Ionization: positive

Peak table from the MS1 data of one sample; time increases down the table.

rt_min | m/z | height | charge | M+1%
17.65 | 734.767 | 7.7e1 | - | -
17.65 | 877.842 | 5.2e1 | - | -
17.65 | 583.582 | 5.0e1 | - | -
17.65 | 569.578 | 4.8e1 | - | -
17.65 | 1382.733 | 3.0e1 | - | -
17.65 | 507.457 | 2.8e1 | - | -
17.65 | 758.733 | 2.6e1 | - | -
17.66 | 665.652 | 6.2e1 | - | -
17.66 | 1074.733 | 4.2e1 | - | -
17.66 | 1013.800 | 4.1e1 | - | -
17.66 | 701.631 | 3.5e1 | - | -
17.66 | 786.793 | 3.2e1 | - | -
17.66 | 611.509 | 3.1e1 | - | -
17.66 | 545.465 | 2.8e1 | - | -
17.66 | 502.429 | 1.5e1 | - | -
17.66 | 1246.747 | 5.7e1 | - | -
17.66 | 682.597 | 5.2e1 | - | -
17.66 | 938.750 | 4.7e1 | - | -
17.66 | 1006.745 | 4.3e1 | - | -
17.66 | 401.929 | 4.2e1 | - | -
17.66 | 771.836 | 4.0e1 | - | -
17.66 | 421.323 | 3.2e1 | - | -
17.66 | 1382.691 | 2.8e1 | - | -
17.66 | 1518.688 | 2.5e1 | - | -
17.66 | 102.087 | 1.5e1 | - | -
17.67 | 561.494 | 5.7e1 | - | -
17.67 | 599.512 | 5.1e1 | - | -
17.67 | 694.492 | 4.4e1 | - | -
17.67 | 294.939 | 2.9e1 | - | -
17.67 | 105.955 | 2.3e1 | - | -
17.67 | 1262.725 | 1.6e1 | - | -
17.68 | 652.660 | 7.6e1 | - | -
17.68 | 687.638 | 6.6e1 | - | -
17.68 | 537.902 | 5.2e1 | - | -
17.68 | 589.540 | 5.0e1 | - | -
17.68 | 1081.796 | 3.5e1 | - | -
17.68 | 514.520 | 2.8e1 | - | -
17.69 | 600.534 | 7.2e1 | - | -
17.69 | 522.487 | 7.2e1 | - | -
17.69 | 670.613 | 6.9e1 | - | -
17.69 | 714.675 | 6.8e1 | - | -
17.69 | 945.818 | 4.1e1 | - | -
17.69 | 1142.698 | 3.8e1 | - | -
17.69 | 1013.824 | 3.4e1 | - | -
17.69 | 446.885 | 3.2e1 | - | -
17.69 | 1217.751 | 2.8e1 | - | -
17.69 | 940.803 | 2.5e1 | - | -
17.69 | 422.344 | 2.4e1 | - | -
17.69 | 808.779 | 2.0e1 | - | -
17.69 | 264.925 | 1.6e1 | - | -
17.70 | 605.891 | 5.8e1 | - | -
17.70 | 722.699 | 4.7e1 | - | -
17.70 | 650.843 | 2.3e1 | - | -
17.70 | 495.454 | 2.2e1 | - | -
17.70 | 1482.681 | 2.1e1 | - | -
17.70 | 909.778 | 2.1e1 | - | -
17.70 | 378.893 | 1.7e1 | - | -
17.71 | 469.923 | 7.2e1 | - | -
17.71 | 560.507 | 6.1e1 | - | -
17.71 | 802.773 | 6.1e1 | - | -
17.71 | 611.610 | 4.7e1 | - | -
17.71 | 828.795 | 2.4e1 | - | -
17.71 | 604.864 | 1.8e1 | - | -
17.72 | 575.514 | 6.9e1 | - | -
17.72 | 565.542 | 6.5e1 | - | -
17.72 | 657.597 | 6.0e1 | - | -
17.72 | 716.685 | 5.3e1 | - | -
17.72 | 525.513 | 4.3e1 | - | -
17.72 | 708.494 | 2.7e1 | - | -
17.72 | 939.751 | 2.2e1 | - | -
17.72 | 689.508 | 1.7e1 | - | -
17.72 | 534.495 | 6.3e1 | - | -
17.72 | 587.515 | 5.9e1 | - | -
17.72 | 697.634 | 4.2e1 | - | -
17.72 | 486.487 | 2.2e1 | - | -
17.72 | 499.902 | 2.0e1 | - | -
17.73 | 700.649 | 6.7e1 | - | -
17.73 | 629.562 | 6.3e1 | - | -
17.73 | 599.534 | 5.9e1 | - | -
17.73 | 569.566 | 5.7e1 | - | -
17.73 | 544.478 | 4.6e1 | - | -
17.73 | 713.619 | 4.5e1 | - | -
17.73 | 528.537 | 4.0e1 | - | -
17.73 | 763.517 | 2.2e1 | - | -
17.73 | 527.414 | 1.8e1 | - | -
17.74 | 577.536 | 7.6e1 | - | -
17.74 | 551.523 | 7.4e1 | - | -
17.74 | 553.535 | 6.9e1 | - | -
17.74 | 586.517 | 6.0e1 | - | -
17.74 | 494.466 | 4.4e1 | - | -
17.74 | 877.832 | 3.2e1 | - | -
17.74 | 105.952 | 2.5e1 | - | -
17.74 | 477.416 | 1.7e1 | - | -
17.74 | 759.635 | 1.7e1 | - | -
17.74 | 922.782 | 1.6e1 | - | -
17.75 | 643.572 | 7.7e1 | - | -
17.75 | 706.696 | 7.2e1 | - | -
17.75 | 563.518 | 7.1e1 | - | -
17.75 | 685.621 | 5.4e1 | - | -
17.75 | 584.595 | 5.3e1 | - | -
